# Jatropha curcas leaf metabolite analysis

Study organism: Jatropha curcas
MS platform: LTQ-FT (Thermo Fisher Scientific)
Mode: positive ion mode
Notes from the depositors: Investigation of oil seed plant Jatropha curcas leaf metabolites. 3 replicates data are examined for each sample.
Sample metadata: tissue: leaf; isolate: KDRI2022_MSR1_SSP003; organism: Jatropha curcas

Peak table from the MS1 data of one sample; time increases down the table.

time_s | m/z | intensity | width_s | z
2186 | 309.998 | 4.8e4 | 24 | 1
2186 | 810.901 | 3.6e4 | 609 | -
2189 | 377.042 | 3.8e4 | 15 | -
2193 | 235.181 | 1.1e5 | 6 | 1
2197 | 379.039 | 3.0e4 | 23 | 1
2197 | 378.032 | 2.8e4 | 362 | -
2199 | 376.038 | 2.1e5 | 11 | -
2199 | 380.032 | 6.1e4 | 32 | 1
2199 | 609.256 | 6.0e4 | 666 | 1
2199 | 308.001 | 5.3e4 | 6 | 1
2204 | 235.181 | 1.2e5 | 6 | 1
2207 | 870.435 | 6.3e4 | 7 | 1
2207 | 875.390 | 4.8e4 | 8 | 1
2207 | 875.373 | 2.4e4 | 7 | 1
2207 | 271.188 | 2.3e4 | 23 | -
2209 | 235.181 | 1.3e5 | 125 | -
2217 | 379.039 | 2.5e4 | 8 | -
2219 | 380.032 | 5.3e4 | 20 | 1
2222 | 377.042 | 4.2e4 | 11 | -
2222 | 469.354 | 3.0e4 | 70 | 1
2229 | 309.999 | 3.6e4 | 8 | -
2234 | 235.181 | 1.6e5 | 26 | -
2235 | 235.178 | 6.8e4 | 65 | -
2235 | 377.042 | 3.2e4 | 15 | -
2238 | 379.039 | 2.5e4 | 11 | -
2240 | 376.038 | 1.9e5 | 11 | 1
2242 | 309.998 | 5.5e4 | 32 | -
2243 | 380.032 | 5.8e4 | 28 | 1
2243 | 376.029 | 4.6e4 | 404 | 1
2251 | 469.354 | 3.0e4 | 23 | -
2263 | 692.386 | 6.5e4 | 9 | 1
2265 | 235.181 | 1.3e5 | 6 | 1
2265 | 697.341 | 6.6e4 | 9 | 1
2265 | 639.338 | 5.9e4 | 9 | 1
2265 | 469.354 | 3.2e4 | 13 | 1
2265 | 724.412 | 2.6e4 | 7 | 1
2265 | 708.380 | 2.6e4 | 8 | 1
2265 | 713.336 | 2.5e4 | 8 | -
2267 | 729.368 | 2.8e4 | 10 | 1
2267 | 379.039 | 2.7e4 | 29 | -
2269 | 235.181 | 1.3e5 | 65 | 1
2279 | 469.354 | 3.5e4 | 102 | -
2280 | 380.032 | 4.7e4 | 15 | 1
2285 | 235.181 | 1.2e5 | 6 | -
2290 | 309.999 | 4.2e4 | 10 | -
2293 | 377.042 | 4.0e4 | 36 | -
2296 | 655.333 | 4.5e4 | 9 | 1
2296 | 713.302 | 2.5e4 | 9 | 1
2297 | 708.380 | 1.4e5 | 9 | 1
2297 | 713.336 | 1.2e5 | 9 | 1
2297 | 713.324 | 2.7e4 | 11 | 1
2302 | 377.041 | 3.1e4 | 16 | -
2304 | 235.181 | 1.1e5 | 7 | -
2304 | 715.352 | 7.2e4 | 9 | 1
2304 | 710.397 | 6.3e4 | 7 | 1
2304 | 675.360 | 4.4e4 | 9 | 1
2306 | 810.416 | 1.5e5 | 174 | -
2306 | 380.032 | 6.2e4 | 28 | 1
2308 | 569.294 | 3.1e4 | 10 | 1
2308 | 564.338 | 2.9e4 | 10 | 1
2313 | 235.181 | 1.3e5 | 6 | 1
2313 | 379.038 | 2.5e4 | 10 | -
2319 | 235.181 | 1.0e5 | 7 | 1
2319 | 379.039 | 2.4e4 | 15 | -
2321 | 376.038 | 1.9e5 | 15 | 1
2321 | 564.338 | 2.6e4 | 10 | 1
2326 | 309.998 | 5.1e4 | 78 | 1
2328 | 726.391 | 8.8e4 | 10 | 1
2328 | 731.347 | 7.4e4 | 10 | 1
2328 | 724.376 | 3.7e4 | 8 | 1
2328 | 691.355 | 3.6e4 | 10 | 1
2328 | 729.331 | 3.3e4 | 10 | 1
2328 | 673.343 | 2.6e4 | 10 | 1
2339 | 235.180 | 1.2e5 | 22 | -
2346 | 376.038 | 1.6e5 | 35 | -
2346 | 380.032 | 4.7e4 | 13 | -
2346 | 309.998 | 4.5e4 | 10 | -
2348 | 235.181 | 1.2e5 | 22 | -
2349 | 585.288 | 3.9e4 | 12 | 1
2349 | 580.333 | 3.3e4 | 10 | 1
2356 | 380.032 | 3.5e4 | 7 | 1
2359 | 377.042 | 3.6e4 | 48 | -
2359 | 379.039 | 2.5e4 | 16 | -
2364 | 235.178 | 7.0e4 | 63 | -
2368 | 309.998 | 4.1e4 | 16 | -
2371 | 235.181 | 1.1e5 | 12 | -
2374 | 551.283 | 3.4e4 | 10 | 1
2374 | 529.301 | 2.9e4 | 10 | 1
2374 | 546.328 | 2.6e4 | 10 | 1
2379 | 308.002 | 4.4e4 | 8 | -
2391 | 235.181 | 9.2e4 | 7 | -
2391 | 308.001 | 4.7e4 | 10 | 1
2396 | 308.001 | 6.5e4 | 27 | 1
2399 | 235.181 | 1.4e5 | 59 | -
2399 | 380.032 | 4.9e4 | 26 | 1
2399 | 377.042 | 3.2e4 | 25 | 1
2399 | 675.267 | 3.1e4 | 8 | 1
2399 | 469.354 | 2.8e4 | 42 | 1
2401 | 520.340 | 6.4e4 | 25 | 1
2404 | 671.326 | 2.8e4 | 10 | 1
2404 | 666.370 | 2.3e4 | 11 | 1
2414 | 309.998 | 4.0e4 | 7 | -
2416 | 553.299 | 7.4e4 | 11 | 1
2416 | 513.306 | 6.6e4 | 11 | 1
2416 | 548.343 | 3.0e4 | 11 | -
2420 | 376.038 | 1.3e5 | 11 | -
2420 | 380.032 | 3.9e4 | 11 | 1
2423 | 308.001 | 5.1e4 | 7 | -
2432 | 377.042 | 3.1e4 | 51 | -
2432 | 469.354 | 2.5e4 | 83 | -
2441 | 564.338 | 1.6e5 | 10 | 1
2441 | 569.294 | 1.0e5 | 10 | 1
2441 | 529.301 | 3.2e4 | 14 | -
2441 | 511.290 | 2.7e4 | 10 | -
2447 | 376.038 | 1.5e5 | 13 | -
2447 | 235.181 | 1.1e5 | 46 | -
2447 | 380.032 | 4.8e4 | 26 | -
2454 | 583.309 | 5.2e4 | 10 | 1
2455 | 578.354 | 3.8e4 | 10 | 1
2455 | 552.330 | 3.6e4 | 12 | 1
2464 | 235.181 | 8.5e4 | 7 | -
2471 | 235.181 | 1.1e5 | 44 | -
2471 | 377.042 | 2.7e4 | 8 | -
2477 | 376.038 | 1.4e5 | 18 | 1
2477 | 309.998 | 4.7e4 | 54 | -
2477 | 380.032 | 4.1e4 | 39 | 1
2477 | 540.613 | 2.6e4 | 239 | -
2491 | 235.181 | 9.2e4 | 7 | 1
2498 | 376.038 | 1.3e5 | 17 | -
2498 | 378.035 | 1.3e5 | 84 | 1
2498 | 308.001 | 5.4e4 | 63 | 1
2498 | 593.276 | 4.0e4 | 87 | -
2513 | 376.038 | 9.0e4 | 7 | -
2518 | 235.181 | 9.8e4 | 47 | -
2520 | 308.001 | 4.7e4 | 13 | 1
2525 | 677.364 | 3.0e4 | 14 | 1
2527 | 694.402 | 5.1e5 | 12 | 1
2527 | 699.357 | 4.6e5 | 12 | 1
2527 | 677.375 | 2.1e5 | 12 | 1
2527 | 694.370 | 1.2e5 | 12 | 1
2527 | 699.324 | 1.1e5 | 12 | 1
2527 | 659.364 | 9.1e4 | 9 | 1
2527 | 694.389 | 8.3e4 | 12 | 1
2527 | 699.345 | 6.3e4 | 12 | 1
2527 | 353.269 | 5.2e4 | 9 | 1
2527 | 497.311 | 4.0e4 | 7 | -
2527 | 761.328 | 3.7e4 | 12 | 1
2527 | 677.344 | 3.2e4 | 12 | 1
2527 | 696.349 | 3.2e4 | 9 | 2
2527 | 515.322 | 3.0e4 | 9 | 1
2527 | 1375.724 | 2.9e4 | 9 | 1
2527 | 358.165 | 2.9e4 | 14 | 2
2527 | 1370.769 | 2.8e4 | 9 | 1
2527 | 767.345 | 2.7e4 | 12 | 1
2527 | 349.670 | 2.4e4 | 9 | -
2550 | 376.038 | 1.3e5 | 38 | -
2550 | 784.531 | 6.4e4 | 10 | 1
2550 | 767.523 | 4.6e4 | 11 | 1
2550 | 380.032 | 3.7e4 | 19 | -
2551 | 767.504 | 5.4e5 | 11 | 1
2551 | 789.486 | 2.8e5 | 11 | 1
2551 | 767.464 | 1.1e5 | 11 | 1
2551 | 694.402 | 8.7e4 | 12 | 1
2551 | 789.471 | 8.5e4 | 11 | 1
2551 | 767.490 | 7.6e4 | 11 | 1
2551 | 789.444 | 7.2e4 | 11 | 1
2551 | 677.375 | 2.5e4 | 12 | 1
2551 | 383.741 | 2.3e4 | 8 | 2
2553 | 699.357 | 8.3e4 | 10 | 1
2555 | 509.273 | 1.6e5 | 10 | 1
2555 | 504.317 | 1.5e5 | 10 | 1
2555 | 487.291 | 3.3e4 | 7 | 1
2556 | 235.181 | 1.2e5 | 22 | 1
2558 | 376.038 | 1.4e5 | 12 | 1
2558 | 593.276 | 2.7e4 | 20 | -
2562 | 235.181 | 1.2e5 | 47 | 1
2562 | 309.998 | 5.3e4 | 41 | 1
2562 | 380.032 | 4.5e4 | 17 | 1
2564 | 308.001 | 6.0e4 | 46 | -
2568 | 271.189 | 6.7e4 | 6 | 1
2570 | 249.206 | 2.3e4 | 17 | 1
2572 | 376.038 | 9.6e4 | 11 | -
2572 | 271.188 | 8.2e4 | 17 | -
2580 | 308.002 | 4.0e4 | 7 | 1
2591 | 476.278 | 4.2e4 | 12 | 1
2597 | 376.038 | 9.6e4 | 26 | 1
2597 | 235.181 | 8.5e4 | 7 | 1
2597 | 309.998 | 4.0e4 | 19 | -
2611 | 376.038 | 8.4e4 | 19 | -
2611 | 380.032 | 2.5e4 | 9 | -
2620 | 380.032 | 2.4e4 | 9 | 1
2634 | 376.038 | 8.9e4 | 14 | -
2634 | 309.998 | 4.1e4 | 23 | 1
2641 | 235.181 | 7.2e4 | 7 | 1
2643 | 376.038 | 9.2e4 | 30 | 1
2643 | 308.001 | 4.5e4 | 9 | -
2643 | 380.032 | 2.9e4 | 19 | -
2643 | 506.333 | 2.7e4 | 10 | 1
2645 | 235.181 | 8.6e4 | 23 | 1
2650 | 309.998 | 4.4e4 | 23 | -
